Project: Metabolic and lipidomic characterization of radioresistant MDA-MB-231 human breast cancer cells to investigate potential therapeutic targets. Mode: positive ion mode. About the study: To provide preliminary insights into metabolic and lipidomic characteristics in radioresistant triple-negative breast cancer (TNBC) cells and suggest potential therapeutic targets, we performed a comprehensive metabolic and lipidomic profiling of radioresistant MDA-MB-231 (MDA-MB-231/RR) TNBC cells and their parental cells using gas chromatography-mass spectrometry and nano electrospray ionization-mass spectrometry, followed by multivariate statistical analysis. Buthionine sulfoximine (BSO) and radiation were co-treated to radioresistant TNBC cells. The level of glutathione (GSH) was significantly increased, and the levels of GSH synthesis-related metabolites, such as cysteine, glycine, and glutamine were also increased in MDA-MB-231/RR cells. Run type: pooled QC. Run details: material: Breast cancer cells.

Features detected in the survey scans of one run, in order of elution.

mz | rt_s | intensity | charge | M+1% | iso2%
686.8 | 65 | 1.9e4 | - | - | -
642.9 | 65 | 1.8e4 | - | - | -
625.8 | 65 | 1.8e4 | - | - | -
630.9 | 66 | 2.2e4 | - | - | -
897.2 | 66 | 2.1e4 | - | - | -
805.4 | 66 | 2.0e4 | - | - | -
1088.5 | 66 | 2.0e4 | - | - | -
617.2 | 66 | 1.7e4 | - | - | -
792.3 | 66 | 1.7e4 | - | - | -
1038.4 | 66 | 1.7e4 | - | - | -
578.5 | 66 | 3.7e4 | - | - | -
815.2 | 66 | 2.9e4 | - | - | -
809.0 | 66 | 2.0e4 | - | - | -
1039.1 | 66 | 2.0e4 | - | - | -
627.9 | 66 | 1.9e4 | - | - | -
684.1 | 66 | 3.2e4 | - | - | -
719.6 | 66 | 2.2e4 | - | - | -
1034.6 | 66 | 2.1e4 | - | - | -
1168.2 | 66 | 2.0e4 | - | - | -
833.6 | 66 | 2.0e4 | - | - | -
1035.2 | 66 | 2.2e4 | - | - | -
1039.6 | 66 | 1.8e4 | - | - | -
819.9 | 66 | 3.3e4 | - | - | -
734.9 | 66 | 3.0e4 | - | - | -
820.5 | 66 | 2.8e4 | - | - | -
721.4 | 66 | 2.5e4 | - | - | -
831.8 | 66 | 2.1e4 | - | - | -
1035.0 | 66 | 2.0e4 | - | - | -
624.5 | 66 | 1.9e4 | - | - | -
1037.3 | 66 | 1.8e4 | - | - | -
607.1 | 66 | 2.4e4 | - | - | -
823.1 | 66 | 2.1e4 | - | - | -
735.5 | 66 | 2.0e4 | - | - | -
640.4 | 66 | 1.9e4 | - | - | -
576.6 | 66 | 3.5e4 | - | - | -
733.6 | 66 | 2.8e4 | - | - | -
578.0 | 66 | 2.8e4 | - | - | -
718.4 | 66 | 2.6e4 | - | - | -
592.2 | 66 | 2.6e4 | - | - | -
748.6 | 66 | 2.6e4 | - | - | -
815.7 | 66 | 2.5e4 | - | - | -
533.2 | 66 | 1.9e4 | - | - | -
484.9 | 66 | 1.8e4 | - | - | -
580.9 | 66 | 1.8e4 | - | - | -
836.8 | 66 | 1.8e4 | - | - | -
805.2 | 67 | 3.0e4 | - | - | -
759.6 | 67 | 2.6e4 | - | - | -
808.6 | 67 | 2.4e4 | - | - | -
775.7 | 67 | 2.0e4 | - | - | -
630.5 | 67 | 1.8e4 | - | - | -
763.5 | 67 | 1.7e4 | - | - | -
733.0 | 67 | 3.4e4 | - | - | -
985.7 | 67 | 2.1e4 | - | - | -
783.7 | 67 | 2.0e4 | - | - | -
625.7 | 67 | 2.0e4 | - | - | -
813.3 | 67 | 2.0e4 | - | - | -
1040.8 | 67 | 1.9e4 | - | - | -
835.1 | 67 | 1.7e4 | - | - | -
734.3 | 67 | 3.0e4 | - | - | -
1038.0 | 67 | 2.5e4 | - | - | -
986.2 | 67 | 2.0e4 | - | - | -
805.7 | 67 | 1.9e4 | - | - | -
624.2 | 67 | 1.8e4 | - | - | -
608.5 | 67 | 2.6e4 | - | - | -
817.0 | 67 | 3.0e4 | - | - | -
754.5 | 67 | 1.8e4 | - | - | -
1168.3 | 67 | 1.8e4 | - | - | -
707.5 | 67 | 1.8e4 | - | - | -
641.2 | 67 | 1.7e4 | - | - | -
746.6 | 67 | 3.3e4 | - | - | -
718.5 | 67 | 3.0e4 | - | - | -
1035.5 | 67 | 2.5e4 | - | - | -
564.4 | 67 | 2.4e4 | - | - | -
834.6 | 67 | 2.1e4 | - | - | -
718.8 | 67 | 1.9e4 | - | - | -
577.9 | 67 | 2.6e4 | - | - | -
720.1 | 67 | 2.5e4 | - | - | -
1040.4 | 67 | 2.1e4 | 1 | 82 | -
668.2 | 67 | 1.7e4 | - | - | -
578.9 | 67 | 3.5e4 | - | - | -
814.8 | 67 | 3.2e4 | - | - | -
762.4 | 67 | 3.0e4 | - | - | -
562.7 | 67 | 2.3e4 | - | - | -
832.7 | 67 | 2.3e4 | - | - | -
610.5 | 68 | 2.9e4 | - | - | -
832.3 | 68 | 2.8e4 | - | - | -
640.7 | 68 | 1.9e4 | - | - | -
832.1 | 68 | 2.9e4 | - | - | -
772.9 | 68 | 2.1e4 | - | - | -
792.4 | 68 | 2.0e4 | 1 | 78 | -
616.1 | 68 | 1.9e4 | - | - | -
537.3 | 68 | 1.8e4 | - | - | -
842.9 | 68 | 1.7e4 | - | - | -
595.2 | 68 | 3.4e4 | - | - | -
782.6 | 68 | 2.7e4 | - | - | -
612.0 | 68 | 2.4e4 | - | - | -
1033.7 | 68 | 1.8e4 | - | - | -
508.7 | 68 | 3.1e4 | - | - | -
606.5 | 68 | 2.1e4 | - | - | -
591.3 | 68 | 1.8e4 | - | - | -
